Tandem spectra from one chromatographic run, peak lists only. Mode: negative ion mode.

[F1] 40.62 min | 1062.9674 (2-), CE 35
752.5113	44
916.0706	61
988.6863	60
1005.4443	465
1014.0707	999
1022.4155	172
1039.5004	62

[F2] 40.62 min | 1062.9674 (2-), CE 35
752.4822	76
988.6682	80
1005.1411	177
1005.7856	388
1006.6493	138
1014.1112	770
1014.7114	999
1022.4460	179
1023.4581	98
1039.5082	56

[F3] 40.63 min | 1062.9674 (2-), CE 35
752.4730	47
916.7860	57
965.5978	52
1005.8594	264
1006.6929	148
1014.8157	999
1015.6248	72
1022.4072	63
1023.4626	78

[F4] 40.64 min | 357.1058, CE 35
177.9890	999

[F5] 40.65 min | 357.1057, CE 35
177.9584	999

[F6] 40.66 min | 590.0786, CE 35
411.0255	999

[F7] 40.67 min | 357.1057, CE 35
177.9846	999
179.0436	261

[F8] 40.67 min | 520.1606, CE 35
160.9860	54
177.9989	999
179.0098	64
424.3502	53
474.0862	63

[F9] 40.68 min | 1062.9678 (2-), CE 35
1005.9370	126
1006.5565	196
1007.1627	63
1007.7765	41
1015.2106	999
1016.2695	46
1023.5280	65
1024.5792	44

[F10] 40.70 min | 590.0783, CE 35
410.5706	126
411.1817	999

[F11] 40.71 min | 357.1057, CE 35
177.9858	999
179.0619	296

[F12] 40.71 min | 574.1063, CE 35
395.0646	999

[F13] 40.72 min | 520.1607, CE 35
160.9592	119
177.9904	999
178.9216	93
341.0289	52
372.2540	70
474.0490	70

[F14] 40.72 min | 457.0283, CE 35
278.0335	48
411.0541	999

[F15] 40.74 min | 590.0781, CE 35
411.1360	999

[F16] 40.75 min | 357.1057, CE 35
177.9749	999
179.0007	332

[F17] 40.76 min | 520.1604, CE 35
177.9882	999
179.0609	60
341.0067	111
424.7164	41
474.1713	59
501.9388	117

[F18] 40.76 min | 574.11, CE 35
395.1289	999

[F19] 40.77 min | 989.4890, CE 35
431.2690	47
559.4141	318
656.5374	63
674.5413	154
821.5883	186
927.6356	50
971.0531	209
971.6729	999

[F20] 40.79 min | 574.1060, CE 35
395.1096	999

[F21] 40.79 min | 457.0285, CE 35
411.1230	999

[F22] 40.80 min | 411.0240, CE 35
232.0532	42
250.1232	72
323.0706	246
367.0591	999

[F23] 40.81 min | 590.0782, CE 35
411.0688	999
412.1345	780

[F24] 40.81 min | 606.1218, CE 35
381.1339	340
427.1541	999
560.2473	241
585.0029	46

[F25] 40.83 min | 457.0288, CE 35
411.1270	999

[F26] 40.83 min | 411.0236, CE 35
231.9700	55
250.0011	68
323.1880	249
367.0465	999

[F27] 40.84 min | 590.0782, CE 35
411.0937	999
412.1353	880

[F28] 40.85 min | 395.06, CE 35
178.0001	999
351.0889	144
377.2147	76

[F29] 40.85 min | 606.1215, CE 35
381.1838	607
427.1818	999
560.1810	182

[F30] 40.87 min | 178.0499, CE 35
134.0456	999

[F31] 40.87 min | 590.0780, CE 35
411.0335	999
412.1695	954

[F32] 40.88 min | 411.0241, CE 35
250.0049	64
323.1695	268
367.0706	999

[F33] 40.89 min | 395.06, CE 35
178.0534	999
351.1859	115
377.0322	48

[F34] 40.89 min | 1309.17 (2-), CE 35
1262.4001	59
1268.9504	388
1276.1049	62
1277.9329	999
1285.2427	47
1286.9717	621
1290.8818	229
1331.6859	55

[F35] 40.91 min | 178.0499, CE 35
134.0342	999

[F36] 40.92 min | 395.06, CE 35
134.0670	51
178.0659	999
234.1123	68
351.1847	187
377.1261	83

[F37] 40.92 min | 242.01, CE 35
161.9761	999

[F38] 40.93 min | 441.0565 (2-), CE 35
262.0585	77
395.1500	999

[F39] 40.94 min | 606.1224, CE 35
381.2651	609
427.2131	999
560.3574	195

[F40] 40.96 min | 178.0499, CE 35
134.0113	999

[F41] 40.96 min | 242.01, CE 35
161.9957	999

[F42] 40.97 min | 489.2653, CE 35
227.2399	53
266.2329	304
279.2639	260
372.2429	999
376.3245	173
383.4395	112
394.1005	129
445.5172	59

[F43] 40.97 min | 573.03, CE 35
381.2319	51
394.0797	999
395.2229	123
477.1738	441

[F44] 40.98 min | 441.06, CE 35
262.0545	57
395.1046	999

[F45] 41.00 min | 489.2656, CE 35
266.1636	311
279.2712	189
372.3129	999
376.2728	134
383.3786	94
394.1537	43

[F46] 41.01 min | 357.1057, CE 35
178.0092	999
339.2606	50

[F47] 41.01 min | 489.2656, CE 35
266.2284	319
267.2639	135
279.2461	306
280.1221	66
310.8756	62
372.2841	999
373.3495	563
376.2487	154
383.4258	121
394.1534	463

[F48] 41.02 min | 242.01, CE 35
162.0016	999

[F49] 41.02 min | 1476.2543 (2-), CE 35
962.5162	322
1007.6506	524
1443.3916	267
1452.4724	999
1455.1517	379
1455.7806	348
1458.5999	635
1461.3585	328
1926.8812	295
1971.9325	237

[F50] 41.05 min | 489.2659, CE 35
266.1677	375
279.2537	234
372.2545	999
376.3228	162
383.3466	57
445.3504	45

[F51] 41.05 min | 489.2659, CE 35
266.1402	366
267.2690	152
279.2867	285
280.1445	99
372.2347	999
373.2625	555
376.1943	188
377.3443	122
383.3518	105
394.1667	188

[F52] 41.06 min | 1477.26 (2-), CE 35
1007.6545	556
1443.4591	185
1446.8673	235
1452.5826	999
1453.2896	261
1455.6100	643
1456.3123	183
1458.9814	457
1461.6133	674
1926.7638	282

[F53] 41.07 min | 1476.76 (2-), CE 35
1007.6646	999
1446.4515	507
1452.1781	787
1452.8474	823
1455.2429	531
1455.9155	524
1458.4808	631
1459.5013	288
1461.4452	869
1926.9283	382

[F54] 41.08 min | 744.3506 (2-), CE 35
369.2745	249
709.6776	171
711.7076	342
718.6396	847
720.5257	335
726.4757	752
727.4744	999
728.0972	235
735.4827	421
1067.3456	161

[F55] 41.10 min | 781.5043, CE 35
751.5472	999
763.6312	157

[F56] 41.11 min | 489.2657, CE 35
266.1501	385
267.2289	130
279.1197	261
280.1989	57
372.2538	999
373.3080	473
376.2669	178
377.1982	80
383.3734	95
394.1724	104

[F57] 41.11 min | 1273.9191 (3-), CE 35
1195.4189	379
1249.5273	412
1250.9048	999
1251.5212	470
1252.2727	338
1256.0555	723
1256.7537	585
1260.3396	606
1262.0476	388
1413.7919	333

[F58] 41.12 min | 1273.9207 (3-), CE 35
1245.1200	168
1249.5483	178
1250.9460	999
1251.6868	310
1252.7941	174
1256.6274	827
1257.3765	455
1260.8882	193
1262.1123	173
1413.7047	200

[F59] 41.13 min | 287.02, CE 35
207.0608	999
269.0404	53

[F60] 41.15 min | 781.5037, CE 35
751.6125	999
763.6205	226

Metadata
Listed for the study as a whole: food metagenome, blank sample
MS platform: LTQ-FT (Thermo Fisher Scientific)
Run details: food: Liquid milk; organism: food metagenome
Title: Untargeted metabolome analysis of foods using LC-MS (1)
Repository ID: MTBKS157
